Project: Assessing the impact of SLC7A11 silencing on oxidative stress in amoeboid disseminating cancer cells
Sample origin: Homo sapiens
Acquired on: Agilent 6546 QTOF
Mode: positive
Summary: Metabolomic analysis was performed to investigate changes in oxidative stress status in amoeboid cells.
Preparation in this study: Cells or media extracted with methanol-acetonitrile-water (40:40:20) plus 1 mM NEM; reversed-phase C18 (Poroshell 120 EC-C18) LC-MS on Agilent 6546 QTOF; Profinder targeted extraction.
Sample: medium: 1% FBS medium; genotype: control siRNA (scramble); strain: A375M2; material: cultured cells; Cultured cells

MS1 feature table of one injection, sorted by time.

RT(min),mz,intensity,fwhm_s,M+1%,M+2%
10.96,1022.171,1.5e4,13,-,-
10.96,968.374,1.5e4,10,60,-
10.96,1082.239,1.4e4,11,-,-
10.96,301.112,1.3e4,4,-,-
10.96,1022.058,1.3e4,14,-,-
10.96,920.158,1.2e4,10,-,-
10.96,1022.399,1.2e4,12,-,-
10.96,968.685,1.1e4,13,-,-
10.96,920.260,1.1e4,10,-,-
10.96,115.086,1.1e4,4,-,-
10.96,836.462,1.1e4,6,71,-
10.96,968.743,1.0e4,20,-,-
10.96,876.193,9.8e3,6,-,-
10.96,877.283,9.2e3,4,-,-
10.96,1023.213,9.0e3,7,-,-
10.96,1083.589,8.3e3,9,-,-
10.96,968.799,8.3e3,5,-,-
10.96,961.846,8.1e3,8,-,-
10.96,800.225,8.0e3,8,-,-
10.96,923.408,7.9e3,13,-,-
10.96,878.528,7.8e3,7,-,-
10.96,1024.990,7.2e3,6,-,-
10.96,921.401,6.7e3,9,-,-
10.96,959.616,6.7e3,9,-,-
10.97,968.429,1.6e4,6,69,-
10.97,968.589,1.6e4,10,77,-
10.97,920.057,1.4e4,8,62,-
10.97,1082.297,1.3e4,9,-,-
10.97,876.338,1.3e4,7,61,-
10.97,1023.449,1.2e4,12,-,-
10.97,968.639,1.2e4,9,-,-
10.97,1022.386,1.2e4,8,-,-
10.97,876.346,1.1e4,7,71,-
10.97,921.208,1.0e4,7,-,-
10.97,1022.308,7.8e3,9,-,-
10.97,978.890,7.7e3,4,-,-
10.97,920.121,7.4e3,11,-,-
10.97,1031.779,7.3e3,6,-,-
10.99,373.123,2.3e4,6,-,-
10.99,230.046,1.3e4,4,-,-
10.99,921.153,1.3e4,8,-,-
10.99,1022.010,1.2e4,8,-,-
10.99,1082.181,1.1e4,11,-,-
10.99,928.605,8.4e3,27,-,-
10.99,977.800,8.0e3,10,-,-
10.99,1074.816,8.0e3,11,-,-
10.99,920.952,7.1e3,9,-,-
11.01,348.114,1.9e4,5,-,-
11.01,1029.231,1.0e4,19,70,-
11.01,922.450,1.0e4,13,-,-
11.01,977.688,8.9e3,5,-,-
11.01,1029.285,8.5e3,15,-,-
11.01,932.513,8.2e3,4,-,-
11.01,1008.311,7.9e3,4,-,-
11.01,926.204,7.9e3,7,-,-
11.01,1089.888,7.7e3,10,-,-
11.01,979.789,7.1e3,7,-,-
11.02,195.111,1.8e4,5,-,-
11.02,277.114,1.4e4,4,-,-
11.02,1029.008,1.1e4,14,-,-
11.02,1029.124,1.0e4,8,-,-
11.02,921.009,1.0e4,8,-,-
11.02,975.057,9.9e3,20,-,-
11.02,1008.392,9.8e3,9,-,-
11.02,974.959,9.2e3,7,-,-
11.02,1030.345,8.7e3,11,-,-
11.04,430.241,2.4e4,5,-,-
11.04,926.304,1.2e4,8,-,-
11.04,975.007,1.1e4,8,84,-
11.04,974.901,1.0e4,7,-,-
11.04,1029.167,9.8e3,12,-,-
11.04,1029.113,8.1e3,13,-,-
11.04,930.898,7.7e3,7,-,-
11.04,926.318,7.2e3,6,-,-
11.06,926.406,1.1e4,6,-,-
11.06,975.165,1.1e4,10,-,-
11.06,1024.671,9.5e3,32,-,-
11.06,882.301,9.0e3,9,-,-
11.06,975.268,9.0e3,9,-,-
11.06,975.108,8.8e3,8,-,-
11.06,1030.503,8.1e3,8,88,-
11.06,1085.061,6.5e3,7,-,-
11.07,970.590,1.4e4,13,-,-
11.07,1024.448,1.2e4,15,-,-
11.07,970.529,1.2e4,13,-,-
11.07,970.485,1.0e4,11,-,-
11.07,1024.389,1.0e4,12,-,-
11.07,1029.058,9.4e3,22,-,-
11.07,1084.885,9.0e3,19,-,-
11.07,970.736,8.8e3,21,-,-
11.07,971.998,8.1e3,11,-,-
11.07,1029.346,8.0e3,10,-,-
11.07,1085.006,7.7e3,12,-,-
11.07,972.737,7.7e3,7,-,-
11.07,927.359,7.6e3,4,-,-
11.07,1024.407,7.5e3,11,136,-
11.07,984.171,7.4e3,10,-,-
11.07,882.438,7.2e3,7,-,-
11.07,977.745,7.2e3,11,-,-
11.07,1040.509,6.9e3,7,-,-
